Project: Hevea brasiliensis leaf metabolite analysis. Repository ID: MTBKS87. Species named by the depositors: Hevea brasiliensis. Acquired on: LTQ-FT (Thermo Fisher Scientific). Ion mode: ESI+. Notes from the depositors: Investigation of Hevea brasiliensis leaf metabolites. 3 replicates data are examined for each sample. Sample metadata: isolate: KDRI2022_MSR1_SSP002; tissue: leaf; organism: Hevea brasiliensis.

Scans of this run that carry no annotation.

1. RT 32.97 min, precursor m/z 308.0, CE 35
175.1/0.08 180.1/0.03 202.0/0.27 208.1/0.08 209.1/0.09 216.1/0.03 223.1/0.02 238.1/0.03 244.1/0.86 245.0/0.12 265.9/0.56 280.0/1.00

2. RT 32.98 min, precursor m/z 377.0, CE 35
308.0/0.31 309.0/1.00

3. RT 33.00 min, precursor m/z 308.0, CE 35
175.0/0.08 180.1/0.03 202.0/0.29 208.1/0.07 209.2/0.09 216.0/0.02 222.9/0.02 238.1/0.03 244.1/0.85 245.1/0.12 265.9/0.56 280.0/1.00

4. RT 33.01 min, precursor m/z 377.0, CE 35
308.0/0.29 309.0/1.00

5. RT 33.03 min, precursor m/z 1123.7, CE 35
863.5/0.03 994.6/0.08 1037.6/0.03 1065.6/1.00 1066.7/0.04 1095.6/0.04 1105.7/0.26

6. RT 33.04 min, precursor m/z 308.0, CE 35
175.0/0.09 180.1/0.03 202.0/0.26 208.1/0.07 209.1/0.09 216.1/0.02 238.0/0.02 244.0/0.87 245.1/0.12 266.0/0.47 280.0/1.00

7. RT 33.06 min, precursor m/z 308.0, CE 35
175.0/0.10 180.1/0.03 202.0/0.27 208.1/0.07 209.1/0.10 216.2/0.02 238.1/0.03 244.0/0.90 245.1/0.12 265.9/0.53 280.0/1.00

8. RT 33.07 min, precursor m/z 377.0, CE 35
308.0/0.30 309.0/1.00

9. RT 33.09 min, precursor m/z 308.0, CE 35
175.1/0.10 180.1/0.04 202.0/0.27 208.1/0.07 209.2/0.10 223.0/0.02 238.1/0.03 244.1/0.87 245.1/0.14 265.9/0.53 280.0/1.00

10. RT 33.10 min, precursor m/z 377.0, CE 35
308.0/0.30 309.0/1.00

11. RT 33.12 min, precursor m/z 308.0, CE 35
175.1/0.09 180.2/0.04 202.0/0.30 208.1/0.08 209.2/0.09 223.0/0.02 238.1/0.03 244.1/0.89 245.0/0.13 266.0/0.51 280.0/1.00

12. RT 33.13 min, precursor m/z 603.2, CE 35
185.0/0.12 309.1/0.42 339.1/0.11 423.4/0.03 440.4/0.21 441.2/1.00 442.3/0.02 480.2/0.03 534.7/0.02 572.2/0.21 573.2/0.12 588.3/0.06

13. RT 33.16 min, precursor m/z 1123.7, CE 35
863.5/0.02 994.6/0.07 1037.6/0.04 1065.6/1.00 1066.6/0.03 1095.6/0.03 1105.7/0.24

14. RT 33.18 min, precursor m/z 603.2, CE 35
185.1/0.14 309.2/0.40 339.2/0.11 440.3/0.16 441.1/1.00 572.1/0.21 573.3/0.15 588.1/0.06

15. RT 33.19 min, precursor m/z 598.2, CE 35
205.1/0.34 217.2/0.16 265.0/1.00 365.3/0.11 387.2/0.10 401.1/0.37 418.7/0.34 419.3/0.15 528.9/0.15 552.3/0.12 573.9/0.30 577.0/0.13 579.3/0.20 580.4/0.10

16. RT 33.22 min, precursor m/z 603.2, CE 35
185.1/0.10 309.2/0.47 339.2/0.09 439.3/0.03 440.3/0.13 441.1/1.00 572.2/0.20 573.2/0.12 588.2/0.07

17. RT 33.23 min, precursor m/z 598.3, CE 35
173.3/0.12 205.1/0.55 235.0/0.28 264.5/0.12 265.1/1.00 401.1/0.49 418.8/0.17 502.5/0.18 550.4/0.21 562.2/0.15 564.8/0.13 583.6/0.16 587.3/0.16 588.8/0.22

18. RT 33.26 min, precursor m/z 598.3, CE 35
205.0/0.30 265.0/1.00 365.1/0.44 401.1/0.62 418.0/0.23 418.7/0.44 507.8/0.29 538.4/0.27 550.2/0.28 560.6/0.25 580.3/0.66 585.1/0.29 587.4/0.36 589.4/0.22

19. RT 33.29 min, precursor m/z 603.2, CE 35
185.1/0.11 309.1/0.39 339.2/0.07 439.1/0.02 440.3/0.12 441.2/1.00 480.1/0.02 571.5/0.03 572.2/0.15 573.2/0.13 588.3/0.10

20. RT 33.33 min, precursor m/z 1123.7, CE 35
863.6/0.02 994.6/0.07 1037.7/0.04 1065.6/1.00 1066.6/0.04 1095.6/0.04 1105.6/0.24

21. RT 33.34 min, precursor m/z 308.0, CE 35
175.0/0.09 180.1/0.03 202.0/0.30 208.1/0.08 209.2/0.08 216.0/0.02 223.1/0.02 238.1/0.03 244.1/0.92 245.1/0.13 265.9/0.55 280.0/1.00

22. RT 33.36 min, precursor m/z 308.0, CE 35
175.0/0.08 180.1/0.03 202.0/0.27 208.1/0.07 209.2/0.10 216.0/0.02 222.9/0.02 238.0/0.03 244.1/0.90 245.1/0.12 266.0/0.52 280.0/1.00

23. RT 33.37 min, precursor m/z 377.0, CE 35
308.0/0.32 309.0/1.00

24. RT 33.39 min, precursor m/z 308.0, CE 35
175.1/0.08 180.2/0.04 202.0/0.29 208.1/0.08 209.1/0.09 216.1/0.02 223.0/0.02 238.0/0.02 244.0/0.88 245.1/0.12 266.0/0.55 280.0/1.00

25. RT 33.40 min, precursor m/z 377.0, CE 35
308.0/0.31 309.0/1.00

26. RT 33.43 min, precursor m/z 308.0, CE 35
175.0/0.09 180.1/0.04 202.1/0.30 208.1/0.07 209.1/0.10 216.1/0.02 238.1/0.03 244.0/0.91 245.1/0.13 266.0/0.54 280.0/1.00

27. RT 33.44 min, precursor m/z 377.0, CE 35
308.0/0.31 309.0/1.00

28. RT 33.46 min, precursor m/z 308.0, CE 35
175.0/0.10 180.1/0.03 202.0/0.32 208.1/0.08 209.1/0.09 223.0/0.02 238.0/0.03 244.0/0.94 245.1/0.12 265.9/0.51 280.0/1.00

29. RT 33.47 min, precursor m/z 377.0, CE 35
308.0/0.30 309.0/1.00

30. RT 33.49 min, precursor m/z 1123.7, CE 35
863.4/0.03 994.6/0.08 1037.6/0.05 1065.6/1.00 1066.7/0.03 1095.6/0.03 1105.6/0.24

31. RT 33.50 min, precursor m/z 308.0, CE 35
175.1/0.09 180.1/0.03 202.0/0.28 208.1/0.07 209.2/0.08 223.0/0.02 238.1/0.03 244.1/0.88 245.1/0.13 265.9/0.52 280.0/1.00

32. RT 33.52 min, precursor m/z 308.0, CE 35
175.0/0.09 180.1/0.03 202.0/0.29 208.0/0.09 209.2/0.11 223.0/0.02 238.1/0.03 244.1/0.92 245.1/0.14 265.9/0.54 280.0/1.00

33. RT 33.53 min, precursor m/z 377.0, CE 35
308.0/0.29 309.0/1.00

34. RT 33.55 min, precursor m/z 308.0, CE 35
175.0/0.09 180.1/0.04 202.0/0.26 208.1/0.07 209.1/0.09 216.1/0.02 223.1/0.02 238.0/0.03 244.0/0.87 245.1/0.11 265.9/0.48 280.0/1.00

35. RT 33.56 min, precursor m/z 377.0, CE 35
308.0/0.31 309.0/1.00

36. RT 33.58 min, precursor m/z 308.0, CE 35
175.0/0.09 180.2/0.04 202.0/0.29 208.1/0.07 209.1/0.09 223.0/0.02 238.1/0.03 244.1/0.87 245.0/0.12 266.0/0.55 280.0/1.00

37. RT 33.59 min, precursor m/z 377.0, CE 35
308.0/0.31 309.0/1.00

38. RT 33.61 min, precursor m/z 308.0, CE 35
175.0/0.08 180.2/0.04 202.0/0.27 208.1/0.07 209.1/0.09 216.1/0.02 223.0/0.02 238.0/0.03 244.1/0.90 245.1/0.12 266.0/0.51 280.0/1.00

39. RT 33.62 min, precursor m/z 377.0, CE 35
308.0/0.31 309.0/1.00

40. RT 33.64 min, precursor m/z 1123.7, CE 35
863.5/0.03 898.6/0.02 994.6/0.07 1037.6/0.04 1065.6/1.00 1066.6/0.03 1095.6/0.04 1105.7/0.24

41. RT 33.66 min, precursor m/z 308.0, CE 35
175.0/0.08 180.1/0.03 202.0/0.29 208.1/0.08 209.1/0.10 216.1/0.03 223.1/0.02 238.0/0.03 244.0/0.87 245.0/0.12 266.0/0.52 280.0/1.00

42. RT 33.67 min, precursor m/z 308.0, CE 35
175.0/0.09 180.1/0.03 202.1/0.27 208.1/0.07 209.1/0.09 216.2/0.02 223.0/0.02 238.0/0.04 244.0/0.88 245.1/0.12 265.9/0.57 280.0/1.00

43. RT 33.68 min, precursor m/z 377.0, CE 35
308.0/0.31 309.0/1.00

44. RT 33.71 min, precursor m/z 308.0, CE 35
175.1/0.09 180.2/0.03 202.0/0.28 208.1/0.07 209.1/0.10 223.0/0.02 238.0/0.03 244.1/0.87 245.1/0.13 266.0/0.51 280.0/1.00

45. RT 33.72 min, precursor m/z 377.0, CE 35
308.0/0.31 309.0/1.00

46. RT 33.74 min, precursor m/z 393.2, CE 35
185.1/0.29 201.0/0.39 203.1/1.00 213.1/0.11 215.1/0.17 231.2/0.57 273.2/0.25 303.2/0.31 325.0/0.13 333.3/0.32 349.2/0.20 369.3/0.58 375.3/0.09 384.3/0.08

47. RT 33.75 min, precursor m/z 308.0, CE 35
175.1/0.08 180.1/0.03 202.1/0.28 208.1/0.07 209.2/0.09 237.9/0.03 244.0/0.88 245.0/0.11 266.0/0.51 280.0/1.00

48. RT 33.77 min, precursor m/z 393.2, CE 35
185.1/0.27 201.0/0.34 203.1/0.74 213.2/0.10 215.2/0.13 231.2/0.32 273.2/0.16 303.2/0.14 333.2/0.25 349.3/0.13 369.1/1.00 369.7/0.10 375.2/0.09 384.1/0.07

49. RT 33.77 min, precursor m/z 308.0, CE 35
175.1/0.09 180.2/0.03 202.0/0.31 208.0/0.07 209.1/0.10 223.0/0.02 238.1/0.03 244.1/0.91 245.1/0.13 266.0/0.56 280.0/1.00

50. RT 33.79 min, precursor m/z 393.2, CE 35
185.1/0.08 201.1/0.14 203.1/0.41 213.2/0.05 215.3/0.07 231.2/0.20 273.3/0.10 303.3/0.07 325.0/0.04 333.2/0.15 353.3/0.03 369.2/1.00 375.1/0.04 384.3/0.07

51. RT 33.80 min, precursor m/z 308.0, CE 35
175.1/0.08 180.2/0.03 202.0/0.31 208.1/0.09 209.1/0.09 216.1/0.03 223.0/0.02 238.0/0.03 244.0/0.85 245.1/0.11 266.0/0.53 280.0/1.00

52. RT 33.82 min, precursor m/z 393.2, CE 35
185.1/0.08 201.0/0.13 203.1/0.22 213.1/0.04 215.2/0.05 231.2/0.12 273.1/0.07 303.2/0.06 324.9/0.03 333.2/0.10 349.2/0.03 369.3/1.00 375.1/0.05 384.2/0.07

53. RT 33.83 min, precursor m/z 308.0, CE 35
174.9/0.09 180.2/0.04 202.1/0.31 208.1/0.08 209.1/0.08 216.0/0.02 222.9/0.02 238.1/0.03 244.0/0.92 245.1/0.13 266.0/0.50 280.0/1.00

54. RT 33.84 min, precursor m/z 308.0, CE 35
174.9/0.10 180.2/0.03 202.0/0.29 208.1/0.07 209.2/0.09 216.1/0.02 223.1/0.02 238.0/0.03 244.0/0.88 245.0/0.13 266.0/0.52 280.0/1.00

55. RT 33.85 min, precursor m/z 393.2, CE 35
185.1/0.03 201.0/0.06 203.1/0.16 213.1/0.02 215.2/0.03 231.1/0.06 273.1/0.04 303.3/0.04 325.0/0.05 333.2/0.04 369.2/1.00 375.1/0.05 384.2/0.11

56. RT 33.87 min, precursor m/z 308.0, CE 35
175.0/0.09 180.1/0.03 202.0/0.31 208.1/0.08 209.1/0.10 216.0/0.02 238.1/0.03 244.1/0.96 245.1/0.13 265.9/0.57 280.0/1.00

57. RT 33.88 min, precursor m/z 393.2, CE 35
185.1/0.03 201.1/0.03 203.1/0.10 215.2/0.02 231.2/0.05 273.1/0.03 324.9/0.04 333.1/0.04 353.2/0.06 369.2/1.00 375.2/0.11 384.2/0.12

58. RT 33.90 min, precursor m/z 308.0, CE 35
175.0/0.10 180.1/0.04 202.0/0.29 208.1/0.07 209.2/0.09 216.1/0.02 223.0/0.03 238.0/0.03 244.1/0.86 245.1/0.13 265.9/0.52 280.0/1.00

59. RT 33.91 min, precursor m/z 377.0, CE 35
308.0/0.30 309.0/1.00

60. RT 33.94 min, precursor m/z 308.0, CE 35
175.0/0.09 180.1/0.04 202.0/0.31 208.1/0.07 209.2/0.10 216.1/0.02 223.0/0.02 238.0/0.03 244.1/0.90 245.2/0.13 266.0/0.54 280.0/1.00
